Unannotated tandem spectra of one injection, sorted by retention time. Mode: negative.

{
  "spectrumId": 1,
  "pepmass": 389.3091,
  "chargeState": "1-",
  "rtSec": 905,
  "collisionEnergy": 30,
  "x": [59.0138, 87.0090, 101.1326, 232.0294],
  "ab": [100, 7, 4, 5]
}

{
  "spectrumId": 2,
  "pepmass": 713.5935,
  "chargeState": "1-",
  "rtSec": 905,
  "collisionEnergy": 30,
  "x": [200.9521, 251.2025, 253.2188, 265.2172, 267.2342, 279.2339, 361.2379, 452.3165, 466.3302],
  "ab": [8, 27, 28, 100, 33, 63, 7, 8, 9]
}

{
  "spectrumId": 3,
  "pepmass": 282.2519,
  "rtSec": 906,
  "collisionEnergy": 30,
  "x": [54.6818, 64.7759, 70.3019, 172.0798, 282.2520],
  "ab": [7, 6, 7, 7, 100]
}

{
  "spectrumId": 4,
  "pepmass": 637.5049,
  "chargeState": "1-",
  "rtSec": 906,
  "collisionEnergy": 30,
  "x": [217.5025, 290.0122, 589.5417],
  "ab": [62, 72, 100]
}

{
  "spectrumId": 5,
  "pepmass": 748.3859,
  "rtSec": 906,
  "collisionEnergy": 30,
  "x": [83.9403, 101.7224, 236.5410, 269.2486, 301.2183],
  "ab": [78, 77, 78, 100, 98]
}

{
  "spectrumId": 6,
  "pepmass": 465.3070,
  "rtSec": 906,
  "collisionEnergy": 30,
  "x": [59.0138, 211.1810, 405.2884],
  "ab": [100, 20, 33]
}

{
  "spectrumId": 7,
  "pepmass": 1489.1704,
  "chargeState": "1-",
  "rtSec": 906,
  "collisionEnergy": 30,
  "x": [253.2183, 267.2343, 269.2499, 281.2485, 283.2649, 295.2655, 730.5355, 752.5034, 1170.1326, 1322.0051],
  "ab": [17, 31, 28, 100, 12, 16, 59, 9, 9, 9]
}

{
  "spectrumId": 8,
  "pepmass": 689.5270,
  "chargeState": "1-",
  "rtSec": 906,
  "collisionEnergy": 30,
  "x": [80.9751, 110.9973, 117.6664, 154.6207, 261.6713, 646.6963],
  "ab": [93, 90, 100, 98, 92, 84]
}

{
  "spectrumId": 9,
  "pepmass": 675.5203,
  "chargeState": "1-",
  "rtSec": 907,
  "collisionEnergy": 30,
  "x": [90.0521, 130.5034, 227.2024, 490.8431],
  "ab": [67, 79, 100, 64]
}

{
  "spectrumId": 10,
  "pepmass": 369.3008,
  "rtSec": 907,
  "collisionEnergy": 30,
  "x": [59.0140, 99.0091, 324.1827],
  "ab": [100, 59, 57]
}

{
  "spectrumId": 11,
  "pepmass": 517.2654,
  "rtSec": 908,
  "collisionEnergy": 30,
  "x": [59.0138, 87.0086, 179.5535, 388.3797, 411.6045],
  "ab": [100, 38, 37, 35, 28]
}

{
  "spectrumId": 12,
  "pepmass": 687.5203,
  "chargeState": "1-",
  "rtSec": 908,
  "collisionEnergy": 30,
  "x": [87.0086, 96.0763, 97.0658, 100.9338, 113.0614, 158.9760, 198.1727, 416.0290, 426.4807],
  "ab": [67, 57, 75, 93, 100, 95, 64, 63, 65]
}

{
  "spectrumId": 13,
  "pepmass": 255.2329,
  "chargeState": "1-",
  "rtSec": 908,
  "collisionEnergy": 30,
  "x": [139.0090, 255.2327],
  "ab": [1, 100]
}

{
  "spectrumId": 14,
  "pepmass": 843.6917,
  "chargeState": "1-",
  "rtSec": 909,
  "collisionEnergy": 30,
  "x": [235.8474, 267.2332, 279.2339, 280.2379, 281.2501, 324.9987, 555.7302],
  "ab": [39, 53, 100, 81, 90, 37, 40]
}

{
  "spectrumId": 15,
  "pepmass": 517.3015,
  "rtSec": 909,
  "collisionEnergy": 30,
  "x": [59.0139, 99.0449, 311.2339, 510.2408],
  "ab": [100, 47, 45, 34]
}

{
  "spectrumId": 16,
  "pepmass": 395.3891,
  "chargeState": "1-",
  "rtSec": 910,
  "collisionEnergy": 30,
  "x": [61.0043, 287.8983, 364.9745, 395.3943],
  "ab": [11, 11, 10, 100]
}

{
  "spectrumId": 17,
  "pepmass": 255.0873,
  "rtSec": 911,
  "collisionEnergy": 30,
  "x": [185.9752],
  "ab": [100]
}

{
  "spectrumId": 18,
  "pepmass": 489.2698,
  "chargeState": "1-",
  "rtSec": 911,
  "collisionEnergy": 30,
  "x": [59.0140, 61.9886, 75.0053, 87.0093, 100.8543, 245.2900, 489.2750],
  "ab": [100, 32, 34, 45, 30, 34, 60]
}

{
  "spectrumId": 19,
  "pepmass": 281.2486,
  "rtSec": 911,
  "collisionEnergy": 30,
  "x": [237.1857, 281.2487],
  "ab": [1, 100]
}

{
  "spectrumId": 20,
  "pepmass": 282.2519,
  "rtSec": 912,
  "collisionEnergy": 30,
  "x": [52.1749, 53.9171, 56.9885, 70.5577, 91.4292, 136.6066, 282.2527],
  "ab": [9, 8, 8, 8, 9, 8, 100]
}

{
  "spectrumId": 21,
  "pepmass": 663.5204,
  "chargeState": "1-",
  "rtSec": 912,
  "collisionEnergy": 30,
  "x": [76.1200, 81.1895, 146.4057, 453.3826, 536.7977],
  "ab": [93, 86, 96, 100, 95]
}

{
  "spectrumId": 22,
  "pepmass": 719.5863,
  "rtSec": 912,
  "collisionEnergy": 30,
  "x": [140.0121, 196.0383, 269.2486, 270.2520, 271.2550, 361.1332, 467.2971],
  "ab": [3, 3, 100, 73, 4, 4, 3]
}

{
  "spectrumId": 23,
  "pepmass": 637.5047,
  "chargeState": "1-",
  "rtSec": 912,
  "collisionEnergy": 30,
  "x": [81.0625, 82.9732, 102.0554, 232.2741],
  "ab": [76, 100, 79, 84]
}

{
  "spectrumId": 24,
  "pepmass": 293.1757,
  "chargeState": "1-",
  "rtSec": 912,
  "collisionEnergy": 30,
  "x": [84.9269, 112.8421, 193.1603, 236.1080, 249.1858, 293.1800],
  "ab": [29, 26, 100, 32, 51, 50]
}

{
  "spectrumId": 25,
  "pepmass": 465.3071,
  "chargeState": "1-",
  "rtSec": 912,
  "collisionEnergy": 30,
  "x": [59.0138, 223.9830, 255.8065, 405.2879, 415.9590],
  "ab": [100, 15, 17, 36, 16]
}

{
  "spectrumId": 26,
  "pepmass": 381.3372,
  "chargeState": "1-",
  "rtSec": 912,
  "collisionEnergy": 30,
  "x": [51.9184, 69.0050, 116.8719, 381.3353],
  "ab": [17, 21, 21, 100]
}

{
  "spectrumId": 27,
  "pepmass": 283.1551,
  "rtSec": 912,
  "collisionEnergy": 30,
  "x": [282.2508, 283.1552, 283.1967, 283.2644],
  "ab": [1, 1, 2, 100]
}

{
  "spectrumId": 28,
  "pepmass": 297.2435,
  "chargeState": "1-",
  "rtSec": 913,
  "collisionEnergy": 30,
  "x": [59.0138, 297.2432],
  "ab": [5, 100]
}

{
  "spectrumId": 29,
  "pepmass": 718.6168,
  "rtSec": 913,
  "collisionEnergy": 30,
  "x": [269.2486, 270.2518, 466.2929],
  "ab": [100, 8, 4]
}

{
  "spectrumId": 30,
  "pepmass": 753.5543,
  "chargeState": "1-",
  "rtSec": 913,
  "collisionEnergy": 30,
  "x": [183.8270, 303.2326, 304.2370, 305.2390, 306.2436, 466.3217, 467.3246, 625.7198, 753.5641],
  "ab": [7, 86, 100, 49, 12, 16, 12, 8, 27]
}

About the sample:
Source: Caenorhabditis elegans
Mass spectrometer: Thermo Orbitrap ID-X Tribrid
Genotype: wild type
Time: day 1 adult
Material: whole worms (day 1 adults)
Method: negative mode lipidomics, C18
Medium: NGM plates with OP50, 51 mM NaCl
Run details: sample source: C.Elegans tissue
Data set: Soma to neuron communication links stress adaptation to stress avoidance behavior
